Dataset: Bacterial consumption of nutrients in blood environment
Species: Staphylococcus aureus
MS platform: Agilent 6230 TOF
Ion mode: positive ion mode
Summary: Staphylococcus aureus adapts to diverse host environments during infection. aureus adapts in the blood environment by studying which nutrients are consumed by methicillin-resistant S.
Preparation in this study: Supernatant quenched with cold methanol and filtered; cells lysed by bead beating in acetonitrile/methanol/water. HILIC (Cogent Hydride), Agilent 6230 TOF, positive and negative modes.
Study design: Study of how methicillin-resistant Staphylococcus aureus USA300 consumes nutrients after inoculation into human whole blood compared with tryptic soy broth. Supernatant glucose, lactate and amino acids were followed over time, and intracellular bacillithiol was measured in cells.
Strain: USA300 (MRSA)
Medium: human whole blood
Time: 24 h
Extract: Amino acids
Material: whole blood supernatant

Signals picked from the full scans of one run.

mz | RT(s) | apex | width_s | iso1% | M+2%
92.067 | 739 | 1.6e4 | 33 | - | -
176.552 | 739 | 1.5e4 | 36 | - | -
126.508 | 739 | 1.5e4 | 30 | - | -
303.031 | 739 | 1.3e4 | 34 | - | -
165.036 | 739 | 7.8e3 | 17 | - | -
136.015 | 739 | 7.4e3 | 25 | - | -
251.106 | 739 | 6.5e3 | 6 | - | -
164.037 | 740 | 3.0e4 | 33 | - | -
76.030 | 740 | 2.3e4 | 41 | - | -
373.068 | 740 | 1.3e4 | 35 | - | -
273.112 | 740 | 1.2e4 | 41 | - | -
282.042 | 740 | 1.2e4 | 26 | - | -
300.039 | 740 | 1.2e4 | 16 | - | -
135.516 | 740 | 1.1e4 | 30 | - | -
105.997 | 740 | 9.6e3 | 34 | - | -
218.075 | 740 | 6.4e3 | 13 | - | -
198.124 | 740 | 6.4e3 | 20 | - | -
339.210 | 740 | 6.4e3 | 33 | - | -
169.082 | 741 | 3.4e4 | 14 | - | -
361.066 | 741 | 8.9e3 | 16 | - | -
74.057 | 741 | 7.7e3 | 16 | - | -
154.074 | 741 | 6.4e3 | 19 | - | -
205.564 | 742 | 8.3e3 | 25 | - | -
109.537 | 742 | 7.0e3 | 6 | - | -
266.172 | 742 | 6.2e3 | 7 | - | -
262.107 | 743 | 1.8e4 | 30 | - | -
188.053 | 743 | 1.8e4 | 22 | - | -
200.047 | 743 | 1.7e4 | 16 | - | -
278.034 | 743 | 1.4e4 | 45 | - | -
149.578 | 743 | 1.3e4 | 37 | - | -
252.021 | 743 | 1.3e4 | 62 | - | -
265.034 | 743 | 7.5e3 | 22 | - | -
490.227 | 743 | 6.7e3 | 28 | - | -
134.059 | 744 | 2.7e4 | 48 | - | -
175.524 | 744 | 1.9e4 | 32 | - | -
185.553 | 744 | 1.3e4 | 33 | - | -
249.102 | 744 | 1.3e4 | 23 | - | -
163.579 | 744 | 1.2e4 | 18 | - | -
285.116 | 744 | 1.1e4 | 33 | - | -
113.049 | 744 | 1.1e4 | 8 | - | -
143.507 | 744 | 8.7e3 | 29 | - | -
171.092 | 744 | 7.7e3 | 7 | - | -
150.572 | 744 | 7.4e3 | 54 | - | -
340.956 | 744 | 7.3e3 | 28 | - | -
163.519 | 745 | 3.2e4 | 31 | - | -
116.056 | 745 | 3.1e4 | 54 | - | -
300.116 | 745 | 2.9e4 | 37 | - | -
130.005 | 745 | 1.7e4 | 33 | - | -
271.102 | 745 | 1.6e4 | 33 | - | -
285.113 | 745 | 1.2e4 | 19 | - | -
310.062 | 745 | 1.2e4 | 22 | - | -
62.491 | 745 | 1.2e4 | 36 | - | -
302.131 | 745 | 1.2e4 | 49 | - | -
155.010 | 745 | 1.1e4 | 7 | - | -
257.524 | 745 | 1.1e4 | 15 | - | -
319.146 | 745 | 1.1e4 | 34 | - | -
114.058 | 745 | 9.9e3 | 25 | - | -
158.079 | 745 | 9.0e3 | 44 | - | -
228.503 | 745 | 8.6e3 | 22 | - | -
319.019 | 745 | 8.5e3 | 7 | - | -
365.175 | 745 | 8.0e3 | 16 | - | -
270.044 | 745 | 6.6e3 | 9 | - | -
115.044 | 746 | 3.5e4 | 72 | - | -
217.046 | 746 | 3.1e4 | 41 | - | -
204.546 | 746 | 3.0e4 | 30 | - | -
389.048 | 746 | 2.3e4 | 33 | - | -
134.497 | 746 | 2.0e4 | 30 | - | -
288.116 | 746 | 1.7e4 | 38 | - | -
179.541 | 746 | 1.6e4 | 35 | - | -
222.076 | 746 | 1.5e4 | 29 | - | -
147.004 | 746 | 1.4e4 | 26 | - | -
196.039 | 746 | 1.3e4 | 26 | - | -
142.069 | 746 | 1.0e4 | 12 | - | -
356.054 | 746 | 1.0e4 | 34 | - | -
355.018 | 746 | 9.3e3 | 20 | - | -
337.965 | 746 | 9.0e3 | 6 | - | -
93.506 | 746 | 8.6e3 | 17 | - | -
158.082 | 746 | 8.4e3 | 11 | - | -
302.002 | 746 | 6.9e3 | 15 | - | -
318.026 | 746 | 6.8e3 | 13 | - | -
263.087 | 747 | 2.9e4 | 50 | - | -
283.101 | 747 | 2.2e4 | 62 | - | -
214.922 | 747 | 1.7e4 | 30 | - | -
114.017 | 747 | 1.6e4 | 20 | - | -
286.541 | 747 | 1.4e4 | 27 | - | -
190.986 | 747 | 1.2e4 | 14 | - | -
207.990 | 747 | 1.2e4 | 18 | - | -
266.030 | 747 | 1.2e4 | 28 | - | -
305.137 | 747 | 1.1e4 | 23 | - | -
211.038 | 747 | 1.1e4 | 26 | - | -
296.977 | 747 | 1.1e4 | 22 | - | -
266.084 | 747 | 1.1e4 | 28 | - | -
360.032 | 747 | 1.0e4 | 31 | - | -
182.125 | 747 | 1.0e4 | 7 | - | -
269.526 | 747 | 8.9e3 | 18 | - | -
191.546 | 747 | 8.2e3 | 19 | - | -
375.083 | 747 | 7.8e3 | 11 | - | -
388.000 | 747 | 7.3e3 | 25 | - | -
203.060 | 748 | 3.6e4 | 38 | - | -
258.068 | 748 | 3.3e4 | 56 | - | -
246.073 | 748 | 2.4e4 | 26 | - | -
215.095 | 748 | 1.7e4 | 13 | - | -
208.561 | 748 | 1.2e4 | 36 | - | -
171.150 | 748 | 1.0e4 | 5 | - | -
113.982 | 748 | 1.0e4 | 29 | - | -
69.984 | 748 | 7.5e3 | 56 | - | -
177.589 | 748 | 7.4e3 | 9 | - | -
142.114 | 748 | 7.0e3 | 11 | - | -
205.051 | 749 | 2.9e4 | 22 | - | -
341.295 | 749 | 2.0e4 | 9 | - | -
372.032 | 749 | 1.9e4 | 34 | - | -
272.087 | 749 | 1.7e4 | 53 | - | -
132.569 | 749 | 1.5e4 | 9 | - | -
237.010 | 749 | 1.5e4 | 26 | - | -
277.099 | 749 | 1.1e4 | 43 | - | -
276.093 | 749 | 9.9e3 | 31 | - | -
104.054 | 749 | 8.6e3 | 40 | - | -
183.091 | 749 | 7.8e3 | 20 | - | -
191.666 | 749 | 7.7e3 | 5 | - | -
115.551 | 749 | 7.5e3 | 52 | - | -
374.055 | 749 | 7.3e3 | 9 | - | -
460.967 | 749 | 7.3e3 | 23 | - | -
196.096 | 749 | 7.0e3 | 14 | - | -
290.121 | 749 | 6.8e3 | 20 | - | -
344.033 | 749 | 6.4e3 | 10 | - | -
270.040 | 749 | 6.2e3 | 12 | - | -
265.181 | 750 | 3.2e4 | 24 | - | -
298.014 | 750 | 3.1e4 | 30 | - | -
299.046 | 750 | 1.6e4 | 13 | - | -
241.041 | 750 | 1.6e4 | 22 | - | -
328.971 | 750 | 7.4e3 | 12 | - | -
199.080 | 750 | 7.1e3 | 8 | - | -
327.079 | 751 | 1.1e4 | 7 | - | -
182.990 | 751 | 1.1e4 | 22 | - | -
257.521 | 751 | 1.1e4 | 14 | - | -
219.059 | 751 | 9.6e3 | 37 | - | -
361.061 | 751 | 8.7e3 | 12 | - | -
160.580 | 751 | 7.1e3 | 29 | - | -
339.037 | 751 | 6.7e3 | 21 | - | -
56.976 | 752 | 1.4e4 | 40 | - | -
249.096 | 752 | 1.2e4 | 21 | - | -
355.024 | 752 | 9.7e3 | 5 | - | -
377.051 | 752 | 8.1e3 | 27 | - | -
360.693 | 753 | 1.3e4 | 15 | - | -
319.016 | 753 | 9.2e3 | 14 | - | -
255.107 | 753 | 8.9e3 | 4 | - | -
249.009 | 753 | 8.5e3 | 15 | - | -
357.052 | 753 | 6.8e3 | 9 | - | -
290.116 | 753 | 6.6e3 | 12 | - | -
375.064 | 753 | 6.3e3 | 7 | - | -
200.040 | 754 | 1.4e4 | 8 | - | -
322.193 | 754 | 1.4e4 | 86 | - | -
241.206 | 754 | 8.4e3 | 11 | - | -
295.050 | 755 | 1.2e4 | 26 | - | -
310.055 | 755 | 1.2e4 | 17 | - | -
210.091 | 756 | 1.4e4 | 15 | - | -
339.046 | 756 | 6.4e3 | 7 | - | -
112.551 | 757 | 1.2e4 | 14 | - | -
224.016 | 757 | 1.2e4 | 25 | - | -
307.038 | 757 | 7.5e3 | 12 | - | -
199.076 | 757 | 6.3e3 | 5 | - | -
196.553 | 758 | 6.9e3 | 9 | - | -
285.024 | 758 | 6.4e3 | 13 | - | -
327.071 | 759 | 8.8e3 | 4 | - | -
310.050 | 761 | 1.2e4 | 8 | - | -
305.123 | 763 | 8.6e3 | 6 | - | -
357.058 | 763 | 7.7e3 | 8 | - | -
337.039 | 763 | 6.9e3 | 13 | - | -
113.107 | 764 | 1.8e4 | 30 | - | -
158.169 | 764 | 1.2e4 | 10 | - | -
276.996 | 764 | 1.2e4 | 18 | - | -
172.137 | 765 | 6.4e3 | 13 | - | -
89.103 | 766 | 2.3e4 | 11 | - | -
316.689 | 766 | 1.0e4 | 7 | - | -
322.185 | 767 | 1.4e4 | 26 | - | -
223.201 | 767 | 7.3e3 | 12 | - | -
338.047 | 767 | 6.6e3 | 21 | - | -
322.191 | 768 | 1.5e4 | 6 | - | -
270.111 | 768 | 9.1e3 | 9 | - | -
235.127 | 768 | 6.6e3 | 6 | - | -
237.089 | 769 | 1.3e4 | 9 | - | -
113.048 | 769 | 6.4e3 | 9 | - | -
134.082 | 770 | 1.4e4 | 7 | - | -
274.998 | 770 | 1.4e4 | 34 | - | -
295.208 | 770 | 1.2e4 | 12 | - | -
322.239 | 770 | 6.6e3 | 14 | - | -
398.232 | 770 | 6.4e3 | 12 | - | -
129.028 | 771 | 1.3e4 | 10 | - | -
171.078 | 771 | 9.0e3 | 8 | - | -
340.048 | 771 | 9.0e3 | 43 | - | -
144.116 | 771 | 8.6e3 | 12 | - | -
150.022 | 771 | 7.9e3 | 10 | - | -
193.079 | 772 | 2.0e4 | 6 | - | -
333.032 | 772 | 1.6e4 | 53 | - | -
295.042 | 772 | 1.2e4 | 29 | - | -
233.972 | 772 | 8.9e3 | 27 | - | -
206.166 | 772 | 8.6e3 | 5 | - | -
297.026 | 772 | 6.3e3 | 13 | - | -
213.569 | 772 | 6.2e3 | 7 | - | -
369.067 | 773 | 3.5e4 | 37 | - | -
228.102 | 773 | 3.2e4 | 30 | - | -
335.035 | 773 | 2.6e4 | 42 | - | -
236.093 | 773 | 1.6e4 | 50 | - | -
58.066 | 773 | 1.4e4 | 23 | - | -
276.999 | 773 | 1.3e4 | 13 | - | -
285.031 | 773 | 1.0e4 | 6 | - | -
147.013 | 773 | 1.0e4 | 10 | - | -
319.139 | 773 | 7.6e3 | 10 | - | -
371.076 | 773 | 6.7e3 | 23 | - | -
215.104 | 774 | 1.9e4 | 15 | - | -
246.065 | 774 | 1.8e4 | 38 | - | -
112.554 | 774 | 1.3e4 | 16 | - | -
235.010 | 774 | 1.2e4 | 27 | - | -
182.994 | 774 | 1.0e4 | 14 | - | -
305.116 | 774 | 9.0e3 | 12 | - | -
235.966 | 774 | 8.9e3 | 32 | - | -
283.034 | 774 | 8.6e3 | 32 | - | -
326.048 | 774 | 8.1e3 | 36 | - | -
337.043 | 774 | 7.8e3 | 9 | - | -
357.062 | 774 | 7.7e3 | 16 | - | -
238.099 | 774 | 7.0e3 | 10 | - | -
178.062 | 774 | 6.6e3 | 13 | - | -
350.054 | 775 | 2.3e4 | 33 | - | -
229.121 | 775 | 2.3e4 | 139 | - | -
367.069 | 775 | 1.8e4 | 31 | - | -
94.591 | 775 | 1.6e4 | 9 | - | -
192.060 | 775 | 1.1e4 | 16 | - | -
327.080 | 775 | 9.5e3 | 8 | - | -
389.031 | 775 | 9.4e3 | 12 | - | -
188.056 | 775 | 9.0e3 | 23 | - | -
202.194 | 775 | 8.7e3 | 9 | - | -
318.023 | 775 | 8.3e3 | 40 | - | -
171.149 | 775 | 7.9e3 | 8 | - | -
371.004 | 775 | 7.5e3 | 17 | - | -
109.532 | 775 | 7.4e3 | 10 | - | -
266.098 | 775 | 6.8e3 | 11 | - | -
387.006 | 776 | 2.4e4 | 51 | - | -
216.052 | 776 | 1.4e4 | 23 | - | -
200.037 | 776 | 1.3e4 | 29 | - | -
232.107 | 776 | 1.2e4 | 20 | - | -
147.019 | 776 | 1.2e4 | 23 | - | -
56.975 | 776 | 1.1e4 | 28 | - | -
285.107 | 776 | 1.0e4 | 16 | - | -
313.007 | 776 | 9.3e3 | 9 | - | -
359.013 | 776 | 8.9e3 | 45 | - | -
224.020 | 776 | 8.7e3 | 17 | - | -
307.037 | 776 | 8.5e3 | 24 | - | -
303.037 | 776 | 7.6e3 | 12 | - | -
224.103 | 776 | 7.3e3 | 8 | - | -
218.067 | 776 | 7.2e3 | 6 | - | -
372.023 | 776 | 6.9e3 | 17 | - | -
381.216 | 776 | 6.7e3 | 38 | - | -
369.990 | 777 | 2.1e4 | 32 | - | -
248.092 | 777 | 1.8e4 | 44 | - | -
126.100 | 777 | 1.2e4 | 13 | - | -
293.043 | 777 | 1.2e4 | 24 | - | -
140.954 | 777 | 9.4e3 | 4 | - | -
113.046 | 777 | 8.1e3 | 14 | - | -
142.084 | 777 | 8.1e3 | 18 | - | -
326.989 | 777 | 7.0e3 | 11 | - | -
68.996 | 777 | 6.5e3 | 27 | - | -
362.001 | 777 | 6.3e3 | 11 | - | -
328.965 | 778 | 2.6e4 | 37 | - | -
116.528 | 778 | 2.2e4 | 7 | - | -
203.059 | 778 | 2.1e4 | 109 | - | -
288.114 | 778 | 1.2e4 | 16 | - | -
203.100 | 778 | 1.2e4 | 10 | - | -
310.048 | 778 | 1.1e4 | 14 | - | -
149.578 | 778 | 1.0e4 | 14 | - | -
343.062 | 778 | 8.1e3 | 15 | - | -
370.061 | 778 | 7.1e3 | 22 | - | -
302.967 | 779 | 1.2e4 | 116 | - | -
251.102 | 779 | 9.5e3 | 15 | - | -
219.061 | 779 | 8.7e3 | 57 | - | -
204.050 | 779 | 8.0e3 | 23 | - | -
181.985 | 779 | 7.8e3 | 8 | - | -
280.176 | 779 | 7.0e3 | 9 | - | -
266.094 | 779 | 6.6e3 | 17 | - | -
127.068 | 780 | 2.2e4 | 17 | - | -
235.087 | 780 | 2.0e4 | 12 | - | -
408.540 | 780 | 1.2e4 | 10 | 68 | -
158.076 | 780 | 9.2e3 | 11 | - | -
230.182 | 780 | 9.1e3 | 19 | - | -
219.126 | 780 | 8.0e3 | 10 | - | -
345.018 | 780 | 7.1e3 | 33 | - | -
337.051 | 780 | 6.6e3 | 6 | - | -
223.071 | 780 | 2.2e4 | 31 | - | -
271.102 | 780 | 1.5e4 | 25 | - | -
158.161 | 780 | 1.0e4 | 7 | - | -
149.582 | 780 | 8.1e3 | 8 | - | -
273.082 | 780 | 7.9e3 | 8 | - | -
192.092 | 780 | 6.5e3 | 8 | - | -
200.178 | 782 | 2.6e4 | 12 | - | -
211.092 | 782 | 2.4e4 | 183 | - | -
229.052 | 782 | 1.2e4 | 98 | - | -
132.099 | 782 | 1.1e4 | 6 | - | -
287.088 | 782 | 9.1e3 | 10 | - | -
256.123 | 782 | 8.1e3 | 13 | - | -
365.525 | 782 | 6.7e3 | 5 | - | -
175.023 | 782 | 2.8e4 | 51 | - | -
223.124 | 782 | 1.7e4 | 31 | - | -
196.084 | 782 | 1.4e4 | 17 | - | -
250.107 | 782 | 1.2e4 | 92 | - | -
222.108 | 782 | 1.2e4 | 10 | - | -
442.225 | 782 | 8.0e3 | 8 | - | -
268.125 | 782 | 7.6e3 | 57 | - | -
221.067 | 783 | 3.4e4 | 60 | - | -
182.070 | 783 | 2.3e4 | 71 | - | -
215.110 | 783 | 1.8e4 | 5 | - | -
236.096 | 783 | 1.4e4 | 22 | - | -
265.109 | 784 | 3.2e4 | 190 | - | -
76.035 | 784 | 1.2e4 | 6 | - | -
257.131 | 784 | 1.1e4 | 162 | - | -
311.144 | 784 | 1.0e4 | 6 | - | -
246.475 | 784 | 7.3e3 | 4 | - | -
104.059 | 784 | 6.8e3 | 9 | - | -
293.172 | 785 | 1.1e4 | 19 | - | -
235.135 | 785 | 9.6e3 | 6 | - | -
305.112 | 785 | 9.2e3 | 11 | - | -
399.247 | 785 | 7.8e3 | 36 | - | -
369.218 | 785 | 6.8e3 | 6 | - | -
229.201 | 785 | 6.3e3 | 11 | - | -
141.033 | 786 | 1.6e4 | 26 | - | -
198.114 | 786 | 1.1e4 | 11 | - | -
378.951 | 786 | 1.0e4 | 104 | - | -
291.090 | 786 | 8.5e3 | 22 | - | -
189.112 | 786 | 7.8e3 | 11 | - | -
309.127 | 786 | 6.3e3 | 5 | - | -
127.122 | 787 | 2.3e4 | 14 | - | -
303.091 | 787 | 1.0e4 | 39 | - | -
307.124 | 787 | 8.4e3 | 19 | - | -
323.045 | 787 | 8.3e3 | 25 | - | -
308.225 | 788 | 8.0e3 | 7 | - | -
249.208 | 788 | 6.7e3 | 14 | - | -
250.183 | 789 | 6.2e3 | 11 | - | -
239.185 | 790 | 1.3e4 | 10 | - | -
196.089 | 791 | 1.3e4 | 7 | - | -
413.228 | 791 | 6.5e3 | 38 | - | -
337.062 | 791 | 6.3e3 | 11 | - | -
156.150 | 792 | 3.1e4 | 14 | - | -
176.041 | 792 | 6.4e3 | 6 | - | -
357.254 | 793 | 3.2e4 | 13 | 27 | -
144.628 | 793 | 1.9e4 | 13 | - | -
301.262 | 793 | 1.4e4 | 14 | - | -
173.177 | 793 | 7.1e3 | 8 | - | -
191.059 | 793 | 6.9e3 | 15 | - | -
315.038 | 793 | 6.3e3 | 8 | - | -
322.192 | 794 | 1.5e4 | 17 | - | -
159.151 | 794 | 7.0e3 | 10 | - | -
240.114 | 794 | 6.3e3 | 10 | - | -
223.089 | 795 | 1.8e4 | 9 | - | -
76.036 | 795 | 1.1e4 | 7 | - | -
222.111 | 796 | 1.1e4 | 12 | - | -
262.097 | 796 | 9.3e3 | 28 | - | -
213.104 | 797 | 8.9e3 | 11 | - | -
265.175 | 797 | 8.5e3 | 7 | - | -
339.210 | 797 | 7.1e3 | 39 | - | -
171.088 | 798 | 1.2e4 | 13 | - | -
305.120 | 798 | 8.1e3 | 25 | - | -
408.295 | 798 | 6.9e3 | 8 | - | -
123.016 | 799 | 1.7e4 | 55 | - | -
279.123 | 799 | 9.0e3 | 9 | - | -
189.063 | 799 | 8.1e3 | 14 | - | -
292.257 | 799 | 7.0e3 | 15 | - | -
215.117 | 800 | 1.9e4 | 23 | - | -
309.133 | 800 | 9.1e3 | 14 | - | -
490.227 | 800 | 6.3e3 | 134 | - | -
345.016 | 800 | 6.2e3 | 22 | - | -
271.106 | 801 | 1.6e4 | 5 | - | -
407.284 | 801 | 7.3e3 | 11 | - | -
291.105 | 801 | 7.2e3 | 34 | - | -
280.175 | 801 | 6.7e3 | 13 | - | -
369.253 | 802 | 1.6e4 | 18 | - | -
246.066 | 802 | 1.4e4 | 31 | - | -
263.090 | 802 | 1.3e4 | 34 | - | -
76.038 | 802 | 1.2e4 | 11 | - | -
285.099 | 802 | 1.2e4 | 17 | - | -
296.307 | 802 | 8.5e3 | 9 | - | -
265.173 | 802 | 8.4e3 | 7 | - | -
270.232 | 802 | 6.6e3 | 7 | - | -
248.093 | 803 | 1.3e4 | 58 | - | -
254.109 | 803 | 8.9e3 | 42 | - | -
258.231 | 803 | 6.3e3 | 15 | - | -
235.137 | 804 | 1.1e4 | 9 | - | -
399.248 | 804 | 8.4e3 | 35 | - | -
188.057 | 804 | 7.8e3 | 13 | - | -
203.099 | 804 | 7.7e3 | 52 | - | -
147.980 | 805 | 9.5e3 | 354 | - | -
158.080 | 805 | 7.0e3 | 24 | - | -
233.079 | 806 | 1.1e4 | 25 | - | -
246.123 | 806 | 8.8e3 | 23 | - | -
170.079 | 806 | 8.3e3 | 23 | - | -
263.181 | 806 | 8.2e3 | 32 | - | -
306.277 | 806 | 7.0e3 | 8 | - | -
506.765 | 806 | 6.3e3 | 8 | - | -
408.310 | 806 | 6.3e3 | 8 | - | -
322.191 | 807 | 1.6e4 | 15 | - | -
327.112 | 808 | 8.9e3 | 8 | - | -
249.174 | 808 | 6.6e3 | 4 | - | -
506.511 | 808 | 6.2e3 | 8 | 79 | -
